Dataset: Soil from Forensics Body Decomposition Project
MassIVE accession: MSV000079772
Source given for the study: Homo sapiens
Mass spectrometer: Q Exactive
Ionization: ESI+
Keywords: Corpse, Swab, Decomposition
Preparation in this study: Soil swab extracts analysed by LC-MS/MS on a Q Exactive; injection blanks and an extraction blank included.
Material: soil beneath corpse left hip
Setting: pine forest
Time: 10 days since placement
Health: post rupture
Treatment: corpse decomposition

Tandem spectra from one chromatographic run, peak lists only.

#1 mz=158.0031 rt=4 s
strong (>30%): 146.961 135.945 128.951 125.003 106.992 97.008
medium (5-30%): 153.956 131.974 125.961 113.964 107.951 90.948 88.969 78.998
weak (<5%): 158.003 149.985 108.958 105.935 89.940

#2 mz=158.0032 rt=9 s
strong (>30%): 146.961 128.951 125.003 106.992 97.008
medium (5-30%): 153.956 135.945 131.974 125.961 113.964 107.951 90.948 88.969 78.998
weak (<5%): 158.003 149.985 116.071 108.959 105.935

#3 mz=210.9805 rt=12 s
strong (>30%): 155.975 131.974 113.964
medium (5-30%): 203.881 156.978 142.969 137.966 132.959 126.973 116.003 114.949 102.948 97.992 96.939 90.949 84.961
weak (<5%): 204.883 201.868 178.992 167.941 165.093 155.108 146.975 144.984 142.062 141.961 140.952 137.060 125.061 119.952 109.103 95.087 86.097 86.061 84.939 83.931

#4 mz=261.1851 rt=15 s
strong (>30%): 261.189
medium (5-30%): 205.126 149.025 120.082
weak (<5%): 239.097 219.176 215.120 163.114 157.087 116.054 88.023

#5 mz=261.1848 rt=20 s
strong (>30%): 261.185
medium (5-30%): 205.126 149.025 120.082
weak (<5%): 206.128 116.948 116.054

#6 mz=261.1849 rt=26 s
strong (>30%): 261.189
medium (5-30%): 239.098 205.126 149.023 120.082
weak (<5%): 133.103 133.093

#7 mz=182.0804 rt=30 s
strong (>30%): 182.079 177.956 155.975 131.974 113.964
medium (5-30%): 176.981 166.050 165.102 165.066 159.969 156.973 141.958 138.055 137.964 136.076 132.959 123.044 114.948 102.948 95.049 90.948
weak (<5%): 178.957 165.054 164.070 160.917 159.948 155.070 137.107 137.071 124.076 120.959 119.951 112.967 112.087 96.938 84.960

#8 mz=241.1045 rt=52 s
strong (>30%): 241.104 105.034
medium (5-30%): 224.099 223.097 218.995 217.960 209.082 194.944 175.035 127.051 113.964 95.051 86.097
weak (<5%): 223.075 218.965 198.024 197.014 195.945 183.066 181.052 175.008 168.104 156.995 123.082 121.102 107.087 106.039 105.071 99.045 98.061 97.066 95.087 93.071 90.949 84.082 81.071

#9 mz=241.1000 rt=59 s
strong (>30%): 241.104 194.943 105.034
medium (5-30%): 223.097 218.964 217.959 181.051 135.082 113.965 112.088 107.087 107.051 95.051 86.098 84.082
weak (<5%): 225.126 224.168 223.074 209.081 198.104 197.077 195.080 191.051 173.040 156.079 155.072 154.088 123.081 111.081 109.066 99.045 98.061 95.087 93.071 89.061 84.961

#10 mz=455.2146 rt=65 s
strong (>30%): 223.071 195.076 116.071
medium (5-30%): 437.203 322.139 294.144 224.074 196.082 140.068
weak (<5%): 323.148 223.050 122.061

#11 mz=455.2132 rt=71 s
strong (>30%): 223.071 195.076 116.072
medium (5-30%): 323.148 322.139 294.145 224.074 223.051 140.070
weak (<5%): 437.210 295.152 276.137 232.147 196.082 122.061

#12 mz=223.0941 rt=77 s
strong (>30%): 223.094
medium (5-30%): 207.099 200.972 177.956 165.054 155.975 119.049 107.049
weak (<5%): 206.120 205.101 205.086 201.976 199.996 180.104 178.125 178.034 176.983 174.995 163.078 163.041 159.948 156.983 153.961 137.966 136.076 135.044 132.960 121.065 120.082 120.046 118.067 107.087 95.050 93.071 91.056 76.041

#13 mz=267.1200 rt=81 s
strong (>30%): 210.052 182.058 131.974 113.964
medium (5-30%): 246.039 245.015 244.886 234.905 216.891 172.008 136.062 121.084 120.081 112.087 110.072 95.062 90.948
weak (<5%): 258.031 256.943 251.129 250.186 244.030 191.072 156.079 145.066 144.046 136.077 130.067 121.066 121.030 114.967 114.068 99.045 98.985 95.087 86.098

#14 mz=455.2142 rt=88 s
strong (>30%): 223.071 195.076 116.072
medium (5-30%): 323.150 322.140 294.145 224.074 223.050 196.083 140.070
weak (<5%): 437.208 295.152 200.031 122.061

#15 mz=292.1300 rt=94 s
strong (>30%): 205.097 188.073
medium (5-30%): 292.128 246.123 246.080 234.116 221.120 206.104 189.074 162.024 159.094 151.075 147.094 146.062 143.059 132.082 130.067 123.082 120.082 115.052 110.073 97.066 94.033 86.098 77.006
weak (<5%): 276.093 274.123 188.108 187.090 176.108 168.139 147.081 144.082 126.023 107.050 95.087

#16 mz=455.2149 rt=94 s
strong (>30%): 322.139 223.071 195.076 116.071
medium (5-30%): 323.146 295.152 294.144 224.075 223.051 140.070
weak (<5%): 413.274 196.082 136.077 101.072

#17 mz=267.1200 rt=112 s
strong (>30%): 251.130 251.097 250.150 250.102 249.154 245.010 244.886 224.122 209.120 191.109 189.130 149.096 145.103 136.077 136.063 131.087 125.098 125.061 123.082 121.103 121.066 120.081 119.087 111.082 110.073 109.102 109.066 107.086 99.045 95.086 95.062 93.071 86.097 84.082 81.071
medium (5-30%): 250.183

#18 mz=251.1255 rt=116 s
strong (>30%): 251.125
weak (<5%): 234.153 234.117 233.120 228.917 218.929 205.125 200.919 197.120 191.109 187.114 175.114 173.098 151.114 147.082 145.103 145.049 133.101 131.087 125.098 123.082 121.065 120.081 115.088 109.103 109.066 107.087 107.050 105.071 105.035 104.107 99.045 93.070 91.056 86.097 81.071

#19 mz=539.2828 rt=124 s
strong (>30%): 263.150 235.155 220.108
medium (5-30%): 496.295 495.292 376.234 264.153 236.158 221.111 164.118 136.087 110.072 98.097
weak (<5%): 477.281 396.224 377.237 277.165 207.160 190.133 176.118 164.082 95.061 86.097

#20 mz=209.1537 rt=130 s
strong (>30%): 209.157 191.146 173.132 153.091 151.112 149.096 135.080 133.101 131.085 127.075 109.101 109.065 107.086 99.081 99.044 93.070 81.070
medium (5-30%): 191.109 165.093 149.060 147.117 147.080 135.117 125.096 123.081 121.103 119.086 111.081 105.070 105.034 95.086 95.050 91.055 86.097 85.065 83.050

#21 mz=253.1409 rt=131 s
strong (>30%): 236.141 235.135 235.111 231.058 219.141 217.122 213.923 213.047 197.120 195.137 189.127 177.093 175.114 153.066 149.098 147.119 137.096 135.082 133.101 131.087 125.096 123.082 121.103 120.081 119.086 111.081 109.101 109.065 107.086 105.071 99.045 95.086 95.051 93.070 84.082 81.071

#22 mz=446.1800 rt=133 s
strong (>30%): 281.103
medium (5-30%): 446.182 282.106 263.093 252.125 86.097
weak (<5%): 359.035 281.061 272.176 264.100 255.153 225.117 173.131 140.071 116.072 91.059

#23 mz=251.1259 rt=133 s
strong (>30%): 251.129
medium (5-30%): 235.136 228.914 217.122 189.130 131.087 107.086 105.070 104.107 93.071
weak (<5%): 234.154 234.094 233.121 233.083 200.919 189.093 180.081 175.114 173.096 171.117 149.098 147.118 145.103 135.082 133.101 125.098 123.081 121.103 121.066 119.087 109.066 95.086 95.051 91.056 85.066 81.071

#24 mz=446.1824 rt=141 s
strong (>30%): 281.103
medium (5-30%): 282.106 281.075 263.092
weak (<5%): 264.096 252.124 225.117 187.144 86.097

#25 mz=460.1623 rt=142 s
strong (>30%): 295.082
medium (5-30%): 296.086 277.072 217.061 215.081
weak (<5%): 278.075 251.094 239.097 218.064 173.129 86.097

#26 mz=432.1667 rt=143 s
strong (>30%): 267.087
medium (5-30%): 268.090 267.061 249.077
weak (<5%): 310.093 264.088 250.080 238.109 86.097

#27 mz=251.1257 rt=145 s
strong (>30%): 251.125
medium (5-30%): 235.136 234.153 233.116 217.122 208.090 187.114 175.112 157.993 147.117 145.103 133.103 131.086 125.096 123.081 119.087 107.087 105.070 100.076 99.044 95.087 95.050 93.070 81.070
weak (<5%): 233.157 215.107 205.125 193.122 191.109 157.102 135.080 120.081 111.081 109.065 107.051 85.066

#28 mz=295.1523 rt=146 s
strong (>30%): 295.156
medium (5-30%): 277.146
weak (<5%): 279.162 278.154 233.120 231.142 209.119 161.096 159.119 149.098 147.119 145.103 135.082 133.103 131.087 125.098 125.060 123.082 121.103 121.066 119.086 112.088 111.082 109.103 109.065 107.086 105.070 99.046 97.066 95.086 95.050 93.070 91.056 86.098 85.066 81.071

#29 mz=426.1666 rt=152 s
strong (>30%): 261.087 243.076
medium (5-30%): 304.092 262.090 244.079 215.081 197.071 178.032 106.065
weak (<5%): 408.161 299.102 225.110 225.066 217.061 216.085 214.098 187.089 179.038 169.078 167.055 140.070 131.049 130.087 125.059 120.081 116.072 112.076 86.098

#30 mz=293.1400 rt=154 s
strong (>30%): 293.140
medium (5-30%): 277.147 276.166 275.134 250.136 221.117 159.119 151.111 137.047 135.082 133.103 125.096 125.061 123.081 121.101 119.086 109.065 107.086 99.044 95.086 93.070 87.045 81.070
weak (<5%): 276.070 251.133 192.177 179.108 161.098 149.098 147.117 145.101 144.046 121.065 109.102 105.071 95.050

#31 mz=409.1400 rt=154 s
strong (>30%): 245.092
medium (5-30%): 288.097 246.095 245.056 227.081 201.066
weak (<5%): 392.162 391.210 217.060 216.062 215.081 209.071 157.026 131.049 106.065 86.098

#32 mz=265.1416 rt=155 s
strong (>30%): 265.145
medium (5-30%): 249.152 247.135 243.057 231.141 231.120 209.120 145.101 136.077 133.103 121.103 119.086 109.066 107.086 105.071 99.044 95.086 93.071 81.070
weak (<5%): 249.114 248.147 216.097 207.101 206.121 205.125 191.109 189.127 151.112 149.096 147.117 135.081 123.081 120.081 109.102 95.051 83.050

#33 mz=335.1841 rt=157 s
strong (>30%): 335.182
medium (5-30%): 291.079 240.032 189.035 162.057 93.070 81.070
weak (<5%): 319.158 318.178 317.178 316.193 282.235 281.226 265.145 190.036 171.022 161.132 159.119 149.071 145.103 137.046 133.101 125.098 123.082 121.103 120.082 119.086 109.103 109.066 107.086 105.070 99.046 95.086 91.055 86.097 85.065

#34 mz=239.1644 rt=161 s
strong (>30%): 239.168 119.086 109.101 95.086 93.070 89.060 81.070
medium (5-30%): 221.157 221.120 217.963 211.169 203.143 199.094 194.943 185.133 179.109 175.151 175.112 161.132 161.096 159.117 147.117 145.103 137.096 135.117 133.101 133.086 123.119 123.082 121.101 111.081 109.065 107.086 105.071 97.065 79.055

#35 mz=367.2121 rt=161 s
strong (>30%): 367.210
medium (5-30%): 349.206 244.072 201.066 172.089 120.081 99.044
weak (<5%): 332.198 331.197 251.129 245.074 221.094 202.072 161.098 156.079 149.096 145.103 135.081 133.103 131.087 125.098 123.081 123.043 121.103 119.087 114.068 110.072 109.065 107.087 105.071 95.086 95.050 93.070 86.098 83.051 81.071

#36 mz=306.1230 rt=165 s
strong (>30%): 262.133
medium (5-30%): 263.137 235.127
weak (<5%): 289.147 288.201 236.126 144.044 81.071

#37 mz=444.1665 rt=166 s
strong (>30%): 295.082 217.061
medium (5-30%): 296.085 277.072 86.097
weak (<5%): 359.030 278.080 251.092 239.093 218.066 133.087 89.060

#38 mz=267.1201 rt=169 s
strong (>30%): 263.084 251.070 249.152 245.069 233.157 233.117 231.138 227.059 222.124 209.120 205.122 204.141 203.143 191.107 189.128 175.112 149.096 147.119 145.101 137.096 135.081 133.103 125.098 123.081 121.101 119.086 111.081 109.102 109.065 107.086 105.070 99.044 95.086 95.051 93.070 81.071

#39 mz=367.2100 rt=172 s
strong (>30%): 367.209
medium (5-30%): 349.206 288.253 156.079 133.103 130.124 123.044 110.073 95.087 93.072
weak (<5%): 333.211 331.196 267.126 251.130 175.114 165.093 149.098 145.101 136.064 135.082 131.088 125.098 123.082 121.103 119.087 113.061 109.103 109.067 107.087 105.071 101.061 99.046 95.051 86.098 83.051 81.071

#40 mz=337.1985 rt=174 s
strong (>30%): 337.198
weak (<5%): 321.221 321.173 320.195 319.196 319.157 257.231 236.041 173.135 159.119 157.103 153.093 149.098 147.118 145.103 135.118 133.101 131.087 125.096 123.082 121.101 119.086 111.082 109.102 109.066 107.086 105.070 95.086 95.050 94.034 93.070 86.098 85.066 83.051 81.070 79.056
